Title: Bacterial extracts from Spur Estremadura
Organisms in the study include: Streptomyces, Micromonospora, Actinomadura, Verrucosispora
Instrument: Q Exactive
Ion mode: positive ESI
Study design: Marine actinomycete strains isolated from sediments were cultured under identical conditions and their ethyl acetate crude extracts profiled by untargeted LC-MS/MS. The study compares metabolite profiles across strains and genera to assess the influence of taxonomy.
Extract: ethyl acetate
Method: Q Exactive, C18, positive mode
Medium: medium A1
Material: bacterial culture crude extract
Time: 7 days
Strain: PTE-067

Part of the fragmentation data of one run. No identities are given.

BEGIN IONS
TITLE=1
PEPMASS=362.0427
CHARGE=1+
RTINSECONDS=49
339.0666 5
339.0259 94
305.7108 3
305.6832 7
291.0039 6
289.9969 11
282.9999 11
264.9891 32
262.0016 20
253.9965 4
250.9731 7
248.9959 6
235.9863 100
225.9136 5
222.9785 5
207.9912 12
90.9772 7
END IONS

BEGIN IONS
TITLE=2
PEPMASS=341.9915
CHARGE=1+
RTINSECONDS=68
313.9972 6
305.6650 11
301.0061 11
255.0026 4
229.0210 9
228.0176 3
195.0747 3
179.0786 4
177.0635 100
176.0547 4
92.0473 4
90.9769 6
83.0736 5
END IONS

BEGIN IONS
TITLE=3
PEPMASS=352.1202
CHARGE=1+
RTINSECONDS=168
347.1124 29
329.1411 5
329.1017 100
319.1167 12
311.0908 20
306.0914 4
301.1070 58
284.1076 4
283.0959 17
265.0855 5
262.9310 3
220.1192 75
202.1086 6
136.0618 30
97.9123 3
90.9770 8
84.9602 45
END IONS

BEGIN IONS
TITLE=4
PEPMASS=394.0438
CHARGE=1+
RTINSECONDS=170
394.0434 45
366.1365 4
366.0476 10
348.1157 31
348.0391 8
347.1122 11
330.1053 100
329.1015 28
320.1205 11
312.0940 14
302.1108 17
301.1068 11
267.9758 30
249.9641 8
248.1126 10
244.7621 4
226.9845 6
225.9780 7
208.9737 6
205.0944 15
205.0583 55
203.9594 25
192.0500 5
172.1830 5
84.9602 36
END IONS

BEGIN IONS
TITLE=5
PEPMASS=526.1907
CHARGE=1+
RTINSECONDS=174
526.1874 26
524.1930 100
506.2531 5
506.1841 23
482.1067 3
463.1260 20
452.0951 4
450.1179 8
366.1102 4
365.1003 7
348.0983 6
341.0665 7
319.0738 3
302.0078 6
299.0686 18
298.0577 4
274.0410 5
274.0122 4
263.1997 3
252.0297 4
219.9819 7
213.9842 3
201.0756 8
147.8936 3
129.0309 5
112.0760 3
86.0608 3
END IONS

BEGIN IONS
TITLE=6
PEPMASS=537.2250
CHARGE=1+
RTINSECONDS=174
509.2263 4
347.1112 10
329.1412 5
329.1018 100
319.1174 7
311.1242 4
311.0912 35
301.1071 63
283.0960 25
265.0852 4
201.0748 3
84.9601 9
END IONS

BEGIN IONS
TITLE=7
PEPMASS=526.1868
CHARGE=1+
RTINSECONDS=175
526.1876 23
524.1932 100
506.1801 26
480.1602 6
480.0917 6
463.1250 20
450.1188 13
435.1320 5
404.3869 4
365.1033 11
348.1008 11
347.0048 6
341.0663 6
320.0169 5
302.0091 27
299.0697 23
280.0501 4
274.0411 5
274.0147 6
252.0310 7
237.9927 5
220.9853 8
219.9824 9
205.9887 4
201.0759 24
129.0314 20
86.0606 4
END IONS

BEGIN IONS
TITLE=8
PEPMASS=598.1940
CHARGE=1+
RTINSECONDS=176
570.1958 14
542.2037 8
524.1958 26
521.9304 4
506.1797 12
450.1163 4
449.9055 4
390.0721 7
373.9779 7
372.0612 76
344.0670 39
326.0552 29
312.0387 10
298.0598 9
297.0531 8
288.0038 16
283.0017 8
280.0509 7
279.0219 4
273.9865 4
269.9934 100
265.8548 4
260.0090 5
258.8931 4
241.9980 14
227.9232 4
226.9749 8
226.0024 7
225.9674 16
170.0683 7
149.0234 13
140.1078 4
91.9264 5
85.1022 4
END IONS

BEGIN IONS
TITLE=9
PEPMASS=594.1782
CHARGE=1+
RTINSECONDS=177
566.1785 14
548.7485 4
548.1674 12
546.1719 4
507.1873 4
475.0459 4
386.0541 11
368.0439 100
345.0731 7
327.0634 6
322.0365 5
304.6736 3
301.0849 4
267.9749 6
248.1140 6
205.0586 16
203.9591 5
192.0503 12
END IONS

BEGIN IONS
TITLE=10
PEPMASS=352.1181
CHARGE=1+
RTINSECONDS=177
347.1127 22
329.1018 100
319.1179 13
311.0916 31
301.1068 79
283.0961 26
265.0856 4
84.9603 36
END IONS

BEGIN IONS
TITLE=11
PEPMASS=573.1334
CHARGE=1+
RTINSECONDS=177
545.1401 12
527.1304 11
525.1924 4
504.7419 3
374.1881 3
365.0162 4
349.0465 22
347.0063 20
337.0229 3
319.0105 11
303.7766 3
255.1810 3
219.8087 3
202.0843 4
201.0760 100
194.9598 5
142.0389 12
129.0311 52
95.0345 9
END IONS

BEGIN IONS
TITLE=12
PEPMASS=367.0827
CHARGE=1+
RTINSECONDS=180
367.0819 5
344.0663 100
343.8802 9
326.0555 66
325.8689 4
315.8864 3
312.0402 18
303.8832 3
303.0637 10
300.0395 9
298.0623 6
297.0533 3
286.0244 8
285.8766 3
285.0178 4
283.0010 12
282.0298 33
268.0508 5
267.0060 7
259.0745 4
256.0503 4
255.0422 4
255.0069 5
239.9824 3
227.9827 17
225.9669 3
220.9841 5
211.9887 8
201.0761 6
129.0312 4
END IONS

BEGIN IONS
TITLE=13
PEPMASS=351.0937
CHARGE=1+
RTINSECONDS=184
306.0459 4
305.0865 46
283.1050 100
90.9771 61
END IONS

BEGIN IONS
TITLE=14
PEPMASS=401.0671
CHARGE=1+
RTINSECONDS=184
401.0669 4
378.0508 100
360.0400 72
336.0408 3
332.0452 27
331.0383 4
318.0293 31
317.0212 5
316.0140 33
314.0346 96
304.0505 11
304.0147 6
300.0196 3
290.0334 5
289.0271 12
288.0195 8
286.0395 28
285.0339 6
276.0185 6
268.9853 6
258.0436 5
240.9904 10
239.9822 6
231.0347 5
179.9867 7
165.9712 5
END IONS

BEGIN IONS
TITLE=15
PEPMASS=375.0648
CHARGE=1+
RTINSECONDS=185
375.0605 7
352.0513 78
346.0251 3
336.0413 5
334.0414 24
332.0441 4
318.0295 49
314.0865 8
314.0346 61
308.0252 7
306.0461 100
305.0381 4
304.0505 22
300.0192 9
291.0229 6
290.0136 35
289.0275 24
288.0183 12
286.0388 13
281.1063 21
276.0183 5
274.0396 3
271.0188 5
258.0450 5
253.1115 14
242.9870 6
240.9904 17
239.9831 4
214.9916 6
194.0061 6
123.0790 8
122.0715 5
110.0715 5
END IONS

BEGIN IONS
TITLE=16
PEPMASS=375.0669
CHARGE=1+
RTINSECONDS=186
375.0645 8
352.0515 84
352.0076 4
336.0388 6
334.0395 21
332.0446 3
318.0298 46
314.0890 4
314.0346 67
308.0251 9
306.0460 100
304.0505 23
303.0419 3
300.0187 6
291.0233 8
290.0136 39
289.0264 20
288.0201 15
286.0396 18
285.0340 4
281.1069 15
276.0169 4
271.0168 9
258.0453 6
253.1122 7
243.9779 4
242.9877 7
240.9912 15
231.0342 4
214.9917 8
206.9970 3
194.0064 5
165.9712 3
123.0791 5
122.0717 6
110.0716 4
END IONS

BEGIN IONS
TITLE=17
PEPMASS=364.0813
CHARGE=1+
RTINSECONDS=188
364.0807 12
323.1011 4
285.1158 4
283.1191 4
222.1438 4
125.0908 71
124.0878 100
123.0794 50
111.0751 36
110.0716 80
END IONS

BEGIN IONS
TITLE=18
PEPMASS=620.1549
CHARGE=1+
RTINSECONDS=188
592.1591 5
574.1517 100
574.0633 6
531.1497 5
483.0952 9
382.0826 6
375.0504 7
358.0438 4
357.0396 4
348.0388 4
333.0544 26
332.0490 4
314.0355 15
286.0402 6
269.9928 4
END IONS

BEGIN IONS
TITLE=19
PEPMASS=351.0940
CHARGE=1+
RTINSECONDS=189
305.0870 44
283.1051 100
214.0319 4
90.9771 54
END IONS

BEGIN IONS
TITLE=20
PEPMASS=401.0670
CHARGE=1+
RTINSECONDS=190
401.0664 5
378.0508 100
360.0401 78
336.0412 4
332.0455 29
331.0370 4
320.0447 4
318.0294 28
317.0218 7
316.0140 28
314.0347 100
304.0502 11
304.0144 7
300.0187 4
289.0267 11
288.0200 9
286.0396 26
285.0346 4
276.0207 4
268.9844 6
258.0451 5
240.9908 9
239.9834 7
231.0349 3
179.9866 7
165.9713 7
END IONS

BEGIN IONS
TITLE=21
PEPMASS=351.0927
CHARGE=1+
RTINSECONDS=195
321.1917 3
305.0869 32
283.1051 87
90.9771 100
END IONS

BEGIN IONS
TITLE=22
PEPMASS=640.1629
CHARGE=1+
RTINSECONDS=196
612.1702 16
610.1736 3
594.1533 5
592.1571 4
574.1513 6
549.1523 6
531.1437 6
483.0965 5
396.0598 3
380.0473 11
378.0505 7
377.0453 4
366.0499 6
360.0384 9
352.0512 7
348.0401 7
346.0240 12
335.0485 100
334.0407 22
333.0533 50
332.0447 8
320.0456 4
317.0335 10
315.0432 8
314.0346 37
289.0391 3
286.0397 14
271.0280 6
217.1094 7
189.1149 24
188.1076 4
104.0621 10
86.0604 12
END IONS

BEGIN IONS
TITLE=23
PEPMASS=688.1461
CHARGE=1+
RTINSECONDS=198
642.1388 100
642.0384 7
614.1384 8
446.0394 15
442.6709 5
428.2712 8
428.0276 11
425.4435 5
400.0330 32
383.0313 22
382.0237 8
356.0458 10
354.0265 11
311.0098 5
283.1052 44
282.0959 8
278.9664 10
267.9751 11
262.9722 13
254.1014 9
253.0950 5
240.0997 6
225.9774 12
208.9739 11
207.9948 5
207.9662 8
203.9597 19
191.0434 10
182.0578 5
END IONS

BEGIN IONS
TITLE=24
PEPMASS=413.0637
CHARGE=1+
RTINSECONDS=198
385.0685 4
372.0165 4
367.0576 65
283.1052 100
169.0608 4
END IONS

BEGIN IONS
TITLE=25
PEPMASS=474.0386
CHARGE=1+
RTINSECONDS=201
445.9977 11
428.0273 16
418.0454 10
400.0345 69
354.0269 13
283.1050 100
282.0962 8
263.8995 26
262.9708 6
254.1020 14
236.8781 6
233.1254 14
203.9587 11
182.0566 6
161.0246 5
125.1056 6
110.0714 5
86.0387 5
END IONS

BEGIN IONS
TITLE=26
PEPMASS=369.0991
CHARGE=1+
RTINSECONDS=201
346.0824 7
328.0714 12
272.0089 12
253.9983 100
228.0192 5
226.0031 8
210.0085 11
90.9772 8
END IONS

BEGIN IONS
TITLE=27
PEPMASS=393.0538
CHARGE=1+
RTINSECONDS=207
329.0794 6
314.0863 68
311.0684 6
285.0896 3
281.1066 100
253.1116 67
251.0953 4
167.0927 3
144.0478 5
123.0795 3
122.0713 5
110.0715 26
END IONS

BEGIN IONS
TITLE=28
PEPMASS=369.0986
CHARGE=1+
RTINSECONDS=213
346.0818 5
328.0714 8
272.0089 11
253.9983 100
228.0195 4
226.0035 8
210.0085 12
90.9772 8
END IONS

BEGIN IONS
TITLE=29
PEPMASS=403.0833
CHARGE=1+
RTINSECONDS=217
380.0658 24
374.8141 4
362.0555 44
344.0452 45
330.0299 13
319.0530 6
316.0513 15
305.3783 4
301.0395 15
298.0398 9
273.1484 3
271.0007 45
267.1099 25
261.0458 6
255.0888 3
252.9907 35
243.0057 24
227.0118 4
224.9953 26
211.9887 4
209.9974 6
209.0010 4
201.1146 68
200.1085 7
199.0164 4
197.0019 4
191.9873 7
186.9939 5
181.0060 10
179.9870 5
173.1198 100
172.1128 12
165.9715 4
143.0024 4
104.0624 23
90.9774 27
END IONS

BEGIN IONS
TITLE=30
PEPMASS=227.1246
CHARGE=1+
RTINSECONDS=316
227.1236 100
209.1535 55
163.0013 3
162.9717 3
161.9697 4
158.9637 9
117.9802 5
90.9771 94
86.0969 8
86.0607 4
END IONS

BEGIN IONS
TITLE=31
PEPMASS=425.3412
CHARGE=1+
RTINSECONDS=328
408.3104 14
390.3038 9
372.2918 35
354.2805 100
337.2524 58
319.2418 24
241.1942 3
227.1788 6
227.1429 11
225.1640 4
213.1636 7
211.1476 4
209.1324 14
199.1483 5
159.1170 5
100.0761 9
END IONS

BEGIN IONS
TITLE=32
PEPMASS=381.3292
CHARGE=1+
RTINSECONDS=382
381.3293 100
365.2972 4
363.3197 7
347.2871 2
340.1586 2
281.1781 1
244.7627 1
147.0223 1
145.0427 16
131.0274 2
129.0479 11
113.0168 1
END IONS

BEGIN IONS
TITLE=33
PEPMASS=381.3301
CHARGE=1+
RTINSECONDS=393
381.3293 100
365.2987 4
363.3191 5
352.9036 1
347.2881 2
323.1637 1
147.0232 1
145.0428 15
131.0271 2
129.0479 12
113.0167 1
95.0162 1
END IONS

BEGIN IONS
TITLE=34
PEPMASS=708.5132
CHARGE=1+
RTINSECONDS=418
663.4534 51
607.3915 59
551.3271 48
495.2657 100
439.2035 56
383.1412 20
380.0944 3
327.0782 12
195.0294 4
166.9535 3
115.9390 3
91.9255 6
END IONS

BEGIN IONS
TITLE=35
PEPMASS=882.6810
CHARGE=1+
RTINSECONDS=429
419.3163 9
305.3681 6
293.1736 5
275.1640 3
167.0343 20
149.0233 100
127.1482 3
85.1018 29
END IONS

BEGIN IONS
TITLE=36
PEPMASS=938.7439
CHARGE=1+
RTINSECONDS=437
307.1904 6
167.0338 29
149.0233 100
85.1017 10
END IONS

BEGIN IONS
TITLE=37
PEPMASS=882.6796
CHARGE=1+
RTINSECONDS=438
307.1898 3
167.0339 19
149.0233 100
85.1017 20
END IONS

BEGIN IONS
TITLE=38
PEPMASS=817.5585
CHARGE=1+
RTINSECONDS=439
469.3286 100
371.2191 57
329.1723 13
189.0160 6
171.0048 3
END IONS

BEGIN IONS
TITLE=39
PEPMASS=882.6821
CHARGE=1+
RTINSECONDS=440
167.0340 19
149.0234 100
85.1017 15
END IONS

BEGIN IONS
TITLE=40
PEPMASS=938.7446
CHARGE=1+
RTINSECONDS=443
447.3463 4
307.1884 8
167.0339 29
149.0234 100
141.1640 5
85.1018 13
END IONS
